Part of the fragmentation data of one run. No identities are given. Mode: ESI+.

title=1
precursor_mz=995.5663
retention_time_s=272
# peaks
462.2694 | 12
464.2784 | 100
465.2823 | 11
478.2575 | 23
479.2636 | 11
480.2681 | 10
482.2901 | 28
496.2724 | 78
497.2770 | 35
498.2834 | 21

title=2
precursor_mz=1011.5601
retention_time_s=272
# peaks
460.2501 | 22
462.2634 | 37
464.2810 | 53
478.2587 | 28
480.2737 | 72
496.2692 | 100
497.2728 | 25
498.2834 | 41
514.2834 | 21
516.2969 | 21

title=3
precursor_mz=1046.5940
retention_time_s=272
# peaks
462.2628 | 62
464.2789 | 35
480.2752 | 83
481.2713 | 27
496.2702 | 61
498.2839 | 99
514.2819 | 32
516.2951 | 100
533.3251 | 39
538.2778 | 49

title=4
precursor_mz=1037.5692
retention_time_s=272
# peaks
480.2747 | 45
496.2634 | 36
498.2811 | 57
499.2825 | 26
516.2972 | 70
517.3055 | 25
518.2501 | 26
536.2637 | 37
538.2781 | 100
539.2754 | 30

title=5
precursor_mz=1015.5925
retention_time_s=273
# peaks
462.2636 | 100
463.2677 | 27
464.2769 | 30
480.2744 | 87
481.2781 | 28
496.2672 | 20
498.2849 | 72
499.2869 | 20
516.2968 | 40
517.2991 | 12

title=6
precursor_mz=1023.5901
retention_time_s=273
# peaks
462.2643 | 29
480.2730 | 29
496.2663 | 26
498.2852 | 83
499.2873 | 30
514.2789 | 18
516.2964 | 100
517.2991 | 36
1015.5977 | 35
1016.5912 | 20

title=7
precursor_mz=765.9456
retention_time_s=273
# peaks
337.2508 | 16
462.2646 | 100
463.2667 | 41
464.2808 | 34
480.2742 | 85
481.2802 | 25
498.2854 | 69
499.2884 | 17
516.2972 | 46
517.2997 | 13

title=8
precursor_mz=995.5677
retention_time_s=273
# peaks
462.2646 | 20
463.2606 | 9
464.2812 | 100
465.2759 | 12
478.2575 | 26
482.2838 | 15
496.2722 | 40
497.2770 | 14
498.2882 | 16
500.2993 | 14

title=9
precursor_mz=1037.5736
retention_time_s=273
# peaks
498.2862 | 69
499.2928 | 44
516.2991 | 100
517.2988 | 67
533.3271 | 47
538.2837 | 51
1031.5933 | 65
1032.5935 | 48
1033.5928 | 99
1034.5956 | 54

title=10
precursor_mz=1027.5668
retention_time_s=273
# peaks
462.2643 | 99
463.2676 | 18
480.2752 | 89
481.2780 | 21
496.2701 | 12
498.2859 | 100
499.2906 | 24
514.2792 | 10
516.2960 | 57
517.3005 | 12

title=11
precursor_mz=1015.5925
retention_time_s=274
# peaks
337.2501 | 10
462.2654 | 100
463.2695 | 32
464.2768 | 19
480.2757 | 81
481.2791 | 21
498.2876 | 67
499.2915 | 17
516.2981 | 34
517.3028 | 9

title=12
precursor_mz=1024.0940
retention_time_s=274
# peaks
462.2613 | 21
480.2761 | 44
498.2844 | 91
499.2878 | 27
514.2805 | 16
516.2966 | 100
517.2968 | 41
1013.5786 | 13
1015.5994 | 43
1016.6047 | 24

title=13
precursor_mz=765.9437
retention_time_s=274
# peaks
337.2547 | 9
462.2661 | 100
463.2678 | 26
464.2765 | 18
480.2758 | 75
481.2740 | 16
498.2877 | 74
499.2886 | 18
516.2958 | 47
517.3007 | 11

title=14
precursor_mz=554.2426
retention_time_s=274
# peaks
213.1638 | 6
337.2451 | 10
395.2496 | 7
462.2715 | 6
484.2432 | 7
520.2677 | 13
536.2353 | 17
537.2361 | 8
551.1943 | 6
554.2445 | 100

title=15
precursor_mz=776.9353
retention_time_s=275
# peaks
337.2503 | 12
462.2650 | 100
463.2689 | 33
464.2659 | 11
480.2760 | 63
481.2800 | 22
498.2868 | 58
499.2903 | 23
516.2969 | 30
517.3009 | 11

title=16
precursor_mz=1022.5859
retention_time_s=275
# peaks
462.2661 | 21
480.2757 | 42
498.2858 | 93
499.2910 | 29
500.2920 | 15
516.2991 | 100
517.3031 | 35
1015.6021 | 43
1016.6043 | 27
1017.5944 | 13

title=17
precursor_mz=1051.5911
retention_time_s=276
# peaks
480.2743 | 26
498.2881 | 49
516.2974 | 71
517.3005 | 20
533.3232 | 69
534.3269 | 28
538.2760 | 20
1031.5923 | 100
1032.5961 | 78
1033.5948 | 36

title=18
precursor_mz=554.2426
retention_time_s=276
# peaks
148.0013 | 5
337.2560 | 6
462.2741 | 6
484.2456 | 4
515.1632 | 4
536.2324 | 16
538.2623 | 7
539.2919 | 4
552.2042 | 4
554.2458 | 100

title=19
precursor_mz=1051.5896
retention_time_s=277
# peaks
462.2654 | 18
480.2774 | 21
498.2851 | 44
516.2957 | 64
517.3001 | 24
533.3235 | 53
534.3254 | 17
1031.5924 | 100
1032.5901 | 60
1033.5974 | 32

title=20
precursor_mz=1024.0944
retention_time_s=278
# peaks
462.2638 | 23
480.2783 | 21
481.2769 | 7
498.2846 | 66
499.2848 | 20
516.2979 | 100
517.2995 | 24
1015.5941 | 43
1016.6005 | 27
1017.5966 | 15

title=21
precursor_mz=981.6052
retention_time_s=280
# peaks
337.2509 | 13
462.2648 | 100
463.2637 | 38
464.2877 | 21
480.2811 | 71
481.2813 | 21
482.2749 | 13
498.2877 | 69
499.2877 | 15
516.2974 | 25

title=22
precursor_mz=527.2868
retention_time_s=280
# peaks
126.0236 | 17
227.1419 | 16
337.2496 | 45
413.2526 | 17
462.2632 | 100
463.2676 | 26
480.2840 | 26
484.2414 | 17
502.2622 | 30
520.2666 | 37

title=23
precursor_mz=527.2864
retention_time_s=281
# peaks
148.0040 | 22
337.2478 | 39
395.2541 | 15
413.2709 | 13
462.2653 | 100
463.2638 | 37
480.2871 | 14
484.2477 | 24
502.2577 | 24
520.2710 | 20

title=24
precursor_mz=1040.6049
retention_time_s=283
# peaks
480.2763 | 12
498.2840 | 18
516.2956 | 32
517.3013 | 11
533.3240 | 25
538.2770 | 19
1031.5907 | 100
1032.5916 | 55
1033.5939 | 24
1034.5983 | 10

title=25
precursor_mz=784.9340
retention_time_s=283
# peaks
337.2479 | 9
462.2637 | 62
463.2666 | 22
480.2752 | 50
481.2794 | 18
498.2873 | 39
499.2924 | 13
516.2963 | 32
538.2788 | 100
539.2804 | 31

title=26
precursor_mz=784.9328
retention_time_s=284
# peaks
462.2648 | 60
463.2654 | 18
480.2769 | 45
481.2791 | 18
498.2857 | 47
499.2938 | 19
516.2981 | 22
538.2794 | 100
539.2828 | 38
540.2737 | 12

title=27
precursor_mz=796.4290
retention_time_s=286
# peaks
462.2646 | 100
463.2684 | 22
464.2718 | 20
480.2744 | 73
481.2749 | 24
498.2860 | 71
516.2972 | 49
533.3223 | 23
538.2781 | 54
539.2856 | 27

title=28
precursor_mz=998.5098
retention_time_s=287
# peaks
337.2489 | 12
462.2646 | 100
463.2693 | 29
464.2687 | 10
480.2736 | 65
481.2787 | 16
482.2855 | 7
498.2880 | 41
499.2903 | 15
516.2961 | 18

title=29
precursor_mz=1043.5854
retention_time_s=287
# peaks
462.2676 | 19
480.2742 | 25
498.2876 | 33
499.2840 | 17
516.2946 | 68
533.3259 | 49
538.2812 | 17
1031.5894 | 100
1032.5944 | 61
1033.5944 | 22

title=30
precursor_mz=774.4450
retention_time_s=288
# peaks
337.2507 | 12
462.2659 | 100
463.2686 | 31
464.2672 | 12
480.2759 | 70
481.2791 | 21
498.2863 | 73
499.2878 | 19
516.2961 | 36
517.2969 | 14

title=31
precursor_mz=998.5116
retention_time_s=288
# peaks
337.2498 | 10
462.2654 | 100
463.2676 | 29
464.2682 | 15
480.2763 | 60
481.2833 | 21
498.2895 | 49
499.2898 | 12
516.2968 | 19
517.3006 | 10

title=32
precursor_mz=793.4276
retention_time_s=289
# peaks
462.2639 | 89
463.2681 | 26
480.2734 | 70
481.2765 | 15
498.2878 | 69
516.2970 | 64
533.3149 | 33
538.2748 | 100
539.2822 | 36
540.2785 | 15

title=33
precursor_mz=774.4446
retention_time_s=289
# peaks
337.2496 | 11
462.2653 | 100
463.2682 | 35
464.2677 | 7
480.2765 | 79
481.2781 | 22
498.2859 | 61
499.2879 | 18
516.2963 | 30
517.3013 | 9

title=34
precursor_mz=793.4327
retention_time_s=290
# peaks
462.2653 | 58
463.2695 | 26
480.2756 | 40
498.2909 | 44
499.2973 | 21
516.2942 | 51
517.3043 | 28
533.3240 | 24
538.2778 | 100
539.2846 | 25

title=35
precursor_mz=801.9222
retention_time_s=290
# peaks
462.2657 | 100
463.2762 | 39
480.2786 | 57
481.2749 | 38
498.2846 | 73
499.2999 | 35
516.2957 | 59
533.3265 | 27
538.2811 | 46
551.2001 | 21

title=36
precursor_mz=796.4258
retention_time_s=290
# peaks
462.2677 | 60
463.2674 | 20
480.2744 | 43
498.2847 | 40
516.2938 | 45
517.3000 | 21
520.2678 | 25
534.3217 | 22
538.2774 | 100
539.2817 | 28

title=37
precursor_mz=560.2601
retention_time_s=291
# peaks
109.1035 | 7
148.0042 | 8
319.2346 | 7
462.2496 | 8
463.2680 | 9
516.1394 | 9
536.2027 | 11
554.2551 | 8
558.2369 | 9
560.2592 | 100

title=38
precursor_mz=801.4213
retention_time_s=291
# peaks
462.2647 | 100
463.2751 | 25
480.2798 | 69
498.2904 | 97
499.2913 | 36
516.2977 | 92
533.3188 | 24
534.3275 | 20
538.2809 | 25
539.2855 | 20

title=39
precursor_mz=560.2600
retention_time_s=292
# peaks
148.0043 | 7
150.0122 | 8
337.2498 | 14
462.2621 | 15
463.2724 | 9
486.2582 | 8
541.2983 | 8
554.2546 | 13
558.2389 | 12
560.2625 | 100

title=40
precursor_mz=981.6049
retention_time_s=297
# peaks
412.2815 | 69
430.2935 | 86
448.3043 | 70
449.3047 | 25
462.2655 | 71
466.3140 | 100
467.3138 | 24
480.2766 | 58
498.2885 | 64
516.3007 | 28

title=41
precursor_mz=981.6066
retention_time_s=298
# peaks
412.2834 | 62
413.2870 | 26
430.2922 | 65
448.3042 | 38
449.3080 | 24
462.2676 | 57
466.3140 | 100
480.2773 | 44
498.2900 | 41
516.2930 | 26

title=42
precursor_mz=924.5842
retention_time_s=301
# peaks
462.2656 | 25
463.2616 | 7
480.2807 | 17
481.2772 | 8
498.2816 | 14
499.2879 | 7
516.2933 | 5
921.9284 | 7
922.0116 | 100
923.0155 | 22

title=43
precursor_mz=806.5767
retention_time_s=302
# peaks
341.2468 | 98
342.2504 | 25
359.2546 | 100
360.2582 | 43
377.2673 | 27
378.2737 | 9
412.3018 | 52
413.3042 | 8
417.2596 | 6
789.5442 | 6

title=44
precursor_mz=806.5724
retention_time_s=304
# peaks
136.0794 | 10
323.2440 | 10
341.2446 | 98
342.2506 | 35
355.2626 | 19
359.2546 | 100
360.2563 | 18
377.2618 | 17
412.2977 | 21
413.3107 | 19

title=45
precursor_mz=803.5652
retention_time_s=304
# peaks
341.2448 | 100
342.2430 | 11
343.2516 | 9
355.2596 | 14
359.2543 | 60
360.2587 | 22
372.2681 | 7
373.2775 | 13
374.2714 | 8
377.2722 | 22

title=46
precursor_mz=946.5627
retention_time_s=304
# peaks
132.1009 | 11
462.2734 | 17
463.2614 | 12
498.2971 | 9
516.2957 | 9
517.2898 | 9
520.2650 | 12
536.3015 | 21
538.2795 | 100
539.2795 | 37

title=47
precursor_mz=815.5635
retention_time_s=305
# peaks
271.1665 | 15
335.2343 | 27
353.2451 | 100
354.2497 | 26
355.2605 | 28
371.2553 | 51
372.2599 | 18
373.2709 | 36
389.2650 | 60
390.2687 | 15

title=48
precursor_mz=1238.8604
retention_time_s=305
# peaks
389.2660 | 11
424.3032 | 100
425.3060 | 27
426.3088 | 6
429.2583 | 8
813.5494 | 22
814.5569 | 13
830.5758 | 20
831.5822 | 9
835.5318 | 16

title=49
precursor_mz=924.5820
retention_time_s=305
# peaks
401.2994 | 16
462.2630 | 68
463.2670 | 23
480.2725 | 65
481.2744 | 23
498.2842 | 49
516.3013 | 18
520.2652 | 16
922.0055 | 100
923.0185 | 20

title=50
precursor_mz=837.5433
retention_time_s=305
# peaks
353.2458 | 3
389.2738 | 2
429.2585 | 100
430.2623 | 32
431.2718 | 11
432.2823 | 3
447.2681 | 32
448.2740 | 7
449.2819 | 3
835.5400 | 4

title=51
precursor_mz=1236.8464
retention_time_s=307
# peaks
389.2679 | 17
424.3024 | 100
425.3091 | 26
429.2581 | 7
813.5515 | 21
814.5552 | 9
815.5383 | 3
830.5742 | 18
831.5796 | 15
835.5424 | 6

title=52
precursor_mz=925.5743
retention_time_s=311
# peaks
462.2649 | 50
463.2477 | 38
464.2787 | 66
480.2754 | 38
481.2664 | 32
482.2864 | 37
498.2904 | 23
500.3017 | 19
922.0112 | 100
923.0122 | 37

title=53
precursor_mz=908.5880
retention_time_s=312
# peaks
462.2580 | 11
464.2813 | 100
465.2834 | 33
466.2851 | 10
480.2702 | 7
482.2857 | 24
483.2978 | 7
498.2896 | 5
500.2984 | 7
522.2715 | 11

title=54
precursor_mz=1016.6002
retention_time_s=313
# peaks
462.2672 | 26
464.2807 | 100
465.2850 | 29
480.2728 | 22
481.2743 | 14
482.2922 | 45
498.2861 | 25
500.3065 | 17
516.2867 | 14
522.2858 | 27

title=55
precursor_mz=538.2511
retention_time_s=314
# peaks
148.0041 | 35
395.2601 | 11
413.2643 | 11
443.3130 | 8
484.2478 | 12
502.2263 | 14
520.2382 | 29
522.2818 | 8
536.2455 | 9
538.2529 | 100

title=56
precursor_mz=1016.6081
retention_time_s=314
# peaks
462.2621 | 22
464.2803 | 100
465.2808 | 32
480.2780 | 25
482.2907 | 59
483.2924 | 14
498.2811 | 23
500.3017 | 28
520.2703 | 15
522.2802 | 42

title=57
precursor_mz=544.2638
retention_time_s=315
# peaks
143.0853 | 7
209.0763 | 7
245.0620 | 7
461.3147 | 10
462.3264 | 7
466.3095 | 8
480.4696 | 6
526.2680 | 7
542.2414 | 10
544.2682 | 100

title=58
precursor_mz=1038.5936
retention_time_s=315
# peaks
464.2776 | 60
465.2859 | 30
482.2957 | 41
483.2981 | 22
500.3048 | 19
520.2670 | 20
522.2819 | 100
523.2878 | 35
538.2720 | 23
544.2557 | 18

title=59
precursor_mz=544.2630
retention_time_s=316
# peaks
107.0871 | 5
201.1733 | 6
229.1639 | 10
275.2010 | 5
375.2949 | 5
393.3085 | 8
449.1931 | 5
520.1973 | 5
542.2724 | 12
544.2644 | 100

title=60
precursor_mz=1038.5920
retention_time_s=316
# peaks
464.2804 | 46
465.2805 | 12
482.2938 | 15
483.2905 | 9
504.2747 | 12
520.2690 | 11
522.2813 | 100
523.2850 | 37
524.2859 | 14
1021.5890 | 18

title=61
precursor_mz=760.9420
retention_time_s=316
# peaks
464.2307 | 11
464.2776 | 100
465.2819 | 37
482.2954 | 36
483.2979 | 12
500.3100 | 30
502.3055 | 14
504.2837 | 21
522.2839 | 66
523.2845 | 26

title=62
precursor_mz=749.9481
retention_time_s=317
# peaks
155.1186 | 7
208.0659 | 10
464.2818 | 100
465.2841 | 45
466.2739 | 22
482.2904 | 53
483.2941 | 14
498.2774 | 8
500.2958 | 26
501.3040 | 9

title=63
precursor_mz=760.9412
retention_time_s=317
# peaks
184.0710 | 14
464.2292 | 9
464.2804 | 91
465.2900 | 41
482.2925 | 26
500.2999 | 36
504.2709 | 18
520.2666 | 11
522.2825 | 100
523.2839 | 40

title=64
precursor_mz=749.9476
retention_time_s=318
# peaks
464.2787 | 100
465.2386 | 5
465.2802 | 26
466.2807 | 9
467.2891 | 5
482.2924 | 28
483.2919 | 8
484.2925 | 5
500.3027 | 45
522.2851 | 5

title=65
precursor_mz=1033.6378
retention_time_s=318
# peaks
464.2814 | 80
465.2961 | 29
480.2787 | 14
482.2863 | 40
498.2852 | 13
500.3028 | 100
501.3071 | 27
520.2706 | 27
522.2829 | 95
544.2708 | 16

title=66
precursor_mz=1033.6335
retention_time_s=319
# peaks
464.2806 | 77
465.2885 | 43
466.2738 | 15
482.2928 | 50
500.2982 | 100
501.3022 | 16
520.2581 | 14
522.2837 | 92
530.2481 | 17
544.2659 | 19

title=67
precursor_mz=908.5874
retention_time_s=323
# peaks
464.2808 | 100
465.2837 | 26
466.2824 | 6
482.2913 | 35
483.2912 | 11
484.2946 | 2
500.3017 | 48
501.3051 | 13
502.3053 | 5

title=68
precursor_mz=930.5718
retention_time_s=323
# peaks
373.2714 | 4
397.2733 | 5
464.2771 | 7
465.2838 | 5
501.3074 | 7
502.3064 | 4
504.2726 | 16
522.2839 | 100
523.2854 | 28
524.2853 | 8

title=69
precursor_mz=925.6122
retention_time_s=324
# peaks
462.2655 | 16
464.2819 | 80
465.2851 | 22
480.2728 | 18
482.2904 | 51
500.3018 | 100
501.2985 | 20
522.2834 | 45
922.0069 | 50
923.0270 | 24

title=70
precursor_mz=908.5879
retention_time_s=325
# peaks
464.2803 | 100
465.2834 | 26
466.2822 | 9
482.2914 | 32
483.2945 | 8
484.2906 | 3
500.3015 | 43
501.3037 | 13
502.3050 | 4

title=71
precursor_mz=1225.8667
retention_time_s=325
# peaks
355.2617 | 15
373.2726 | 68
374.2786 | 16
391.2868 | 9
464.2732 | 9
799.5673 | 15
800.5657 | 9
817.5844 | 100
818.5829 | 58
819.5754 | 16

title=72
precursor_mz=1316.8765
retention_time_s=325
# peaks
464.2823 | 11
465.2873 | 3
482.2889 | 16
483.2870 | 4
500.3028 | 100
501.3098 | 35
502.3047 | 11
908.5961 | 30
909.5969 | 19
910.5931 | 7

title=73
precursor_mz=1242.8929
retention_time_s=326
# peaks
373.2722 | 19
426.3190 | 83
427.3240 | 24
464.2737 | 6
522.2848 | 5
817.5796 | 100
818.5887 | 46
819.5856 | 10
834.6089 | 44
835.6141 | 22

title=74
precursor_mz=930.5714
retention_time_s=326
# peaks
464.2798 | 7
465.2843 | 8
484.2903 | 5
501.3081 | 7
504.2722 | 9
505.2876 | 6
508.3632 | 11
522.2837 | 100
523.2906 | 27
524.2871 | 7

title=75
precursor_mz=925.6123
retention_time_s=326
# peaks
462.2711 | 15
464.2824 | 76
465.2855 | 20
480.2715 | 15
482.2914 | 42
500.3039 | 63
501.3036 | 15
522.2838 | 34
922.0060 | 100
923.0106 | 38

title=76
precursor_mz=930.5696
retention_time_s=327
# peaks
413.3088 | 5
464.2842 | 7
500.2987 | 6
501.2948 | 5
504.2787 | 16
505.2811 | 7
508.3666 | 7
522.2863 | 100
523.2851 | 29
544.2655 | 6

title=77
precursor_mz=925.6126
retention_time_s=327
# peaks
373.2815 | 6
462.2640 | 9
464.2833 | 15
465.2879 | 13
482.2902 | 18
500.3051 | 18
522.2923 | 8
922.0070 | 100
923.0049 | 38
924.0237 | 10

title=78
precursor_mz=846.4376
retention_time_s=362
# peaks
119.0868 | 96
120.0871 | 12
129.0552 | 5
135.0815 | 22
147.0658 | 10
281.1368 | 23
415.2105 | 82
416.2145 | 21
437.1898 | 100
438.1985 | 7

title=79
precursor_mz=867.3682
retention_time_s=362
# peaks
86.0944 | 3
101.0725 | 4
119.0845 | 6
201.1226 | 4
226.0737 | 3
437.1909 | 5
438.1928 | 4
453.1641 | 100
454.1659 | 30
455.1664 | 12

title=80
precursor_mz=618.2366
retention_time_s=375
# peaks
148.0002 | 16
189.1731 | 14
313.2688 | 14
351.9579 | 14
413.9756 | 16
415.9728 | 15
455.9824 | 22
502.2475 | 28
540.0123 | 100
558.0175 | 59

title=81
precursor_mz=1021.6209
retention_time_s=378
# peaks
184.0729 | 79
185.0786 | 6
502.3311 | 4
520.3378 | 100
521.3379 | 30
522.3439 | 5
524.2756 | 2
542.3249 | 7

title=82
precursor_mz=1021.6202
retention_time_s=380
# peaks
184.0711 | 100
185.0748 | 9
520.3354 | 57
521.3406 | 17
542.3265 | 28
544.3309 | 25
545.3325 | 9
566.3198 | 37
568.3447 | 11
590.3162 | 28

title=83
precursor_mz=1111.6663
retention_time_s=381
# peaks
184.0729 | 100
542.3221 | 34
544.3390 | 84
545.3380 | 33
566.3173 | 72
567.3220 | 33
568.3377 | 71
569.3423 | 34
590.3215 | 41
1111.6671 | 39

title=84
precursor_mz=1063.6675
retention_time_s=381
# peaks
104.1091 | 12
184.0723 | 100
520.3410 | 45
521.3425 | 14
542.3165 | 28
544.3362 | 61
545.3415 | 16
566.3182 | 17
590.3124 | 29
1063.6716 | 21

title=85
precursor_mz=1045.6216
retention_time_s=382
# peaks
184.0726 | 30
520.3376 | 100
521.3423 | 23
524.2833 | 6
542.3170 | 44
543.3208 | 9
544.3378 | 41
545.3456 | 9
548.2728 | 7
566.3206 | 6

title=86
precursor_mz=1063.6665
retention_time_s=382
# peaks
104.1059 | 21
184.0695 | 33
483.2495 | 17
520.3391 | 37
542.3175 | 100
543.3212 | 42
544.3371 | 31
566.3224 | 29
590.3087 | 13
1061.6654 | 14

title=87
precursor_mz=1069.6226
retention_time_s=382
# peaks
184.0711 | 53
520.3393 | 23
542.3194 | 100
543.3240 | 24
544.3416 | 38
545.3439 | 18
566.3245 | 24
567.3262 | 19
568.3325 | 43
569.3450 | 17

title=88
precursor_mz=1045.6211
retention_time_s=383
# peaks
104.1080 | 12
184.0723 | 20
483.2456 | 7
520.3378 | 100
521.3427 | 44
522.3448 | 12
542.3223 | 33
543.3243 | 12
544.3372 | 15
1041.6803 | 4

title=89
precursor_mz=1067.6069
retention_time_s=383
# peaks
104.1075 | 28
184.0718 | 43
520.3386 | 100
521.3441 | 32
542.3198 | 59
543.3240 | 28
544.3384 | 98
545.3424 | 46
568.3419 | 30
1063.6794 | 30

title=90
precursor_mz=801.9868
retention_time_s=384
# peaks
104.1067 | 21
184.0694 | 8
502.2833 | 5
520.3405 | 27
521.3340 | 10
542.3187 | 100
543.3217 | 26
544.3348 | 16
566.3252 | 16
590.3123 | 9

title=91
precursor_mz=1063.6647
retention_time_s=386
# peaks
104.1077 | 40
184.0712 | 22
520.3398 | 90
521.3413 | 34
542.3225 | 60
543.3240 | 19
544.3374 | 100
545.3340 | 27
566.3151 | 16
1063.6720 | 23

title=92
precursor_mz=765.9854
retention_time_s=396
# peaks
104.1072 | 22
184.0710 | 6
459.2451 | 10
460.2460 | 3
496.3409 | 3
518.2462 | 2
518.3212 | 100
519.2704 | 2
519.3274 | 31
520.3238 | 6

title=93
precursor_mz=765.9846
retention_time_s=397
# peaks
103.0156 | 6
104.1082 | 26
139.0407 | 7
184.0697 | 23
459.2437 | 13
496.3371 | 9
518.3212 | 100
519.3284 | 22
520.3220 | 9
543.9352 | 5

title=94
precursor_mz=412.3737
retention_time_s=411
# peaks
102.0931 | 27
140.0692 | 6
151.9776 | 10
255.2322 | 100
256.2324 | 25
272.2567 | 14
312.2855 | 49
313.2870 | 10
314.2924 | 6
412.3729 | 19

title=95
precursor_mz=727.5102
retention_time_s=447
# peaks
184.0725 | 80
215.1297 | 4
308.0598 | 4
375.2489 | 100
376.2490 | 23
378.2604 | 4
379.1854 | 4
426.2591 | 4
427.1443 | 4
456.9167 | 4

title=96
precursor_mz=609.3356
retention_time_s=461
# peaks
97.1052 | 3
184.0739 | 6
185.0710 | 2
231.9583 | 3
232.9336 | 3
311.9056 | 2
334.1702 | 3
425.3900 | 4
505.2180 | 2
609.3391 | 100

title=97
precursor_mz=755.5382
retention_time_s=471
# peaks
86.0986 | 3
184.0726 | 100
185.0710 | 5
296.1658 | 2
377.2668 | 17
378.2727 | 3
401.2642 | 51
402.2660 | 13
403.2685 | 3
694.5184 | 3

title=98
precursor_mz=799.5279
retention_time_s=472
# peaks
90.9774 | 4
184.0736 | 34
237.0721 | 3
307.2139 | 3
377.2621 | 100
378.2658 | 26
379.2731 | 6
399.2498 | 3
411.2006 | 5
724.4390 | 3

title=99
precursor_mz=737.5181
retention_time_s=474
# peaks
184.0704 | 30
245.2205 | 19
263.2361 | 77
313.0907 | 14
377.2666 | 39
378.2640 | 100
379.2724 | 63
383.2415 | 13
411.1974 | 52
412.2067 | 18

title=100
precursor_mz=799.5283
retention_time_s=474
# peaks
90.9778 | 4
177.1105 | 4
184.0736 | 31
185.0732 | 4
325.2018 | 4
377.2640 | 100
378.2671 | 27
379.2742 | 7
399.2403 | 6
411.2039 | 7

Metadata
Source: Mus musculus
MS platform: maXis 4G
Extract: methanol-water (7:3)
Treatment: vehicle
Material: gallbladder
Title: Bile acids gavage experiment
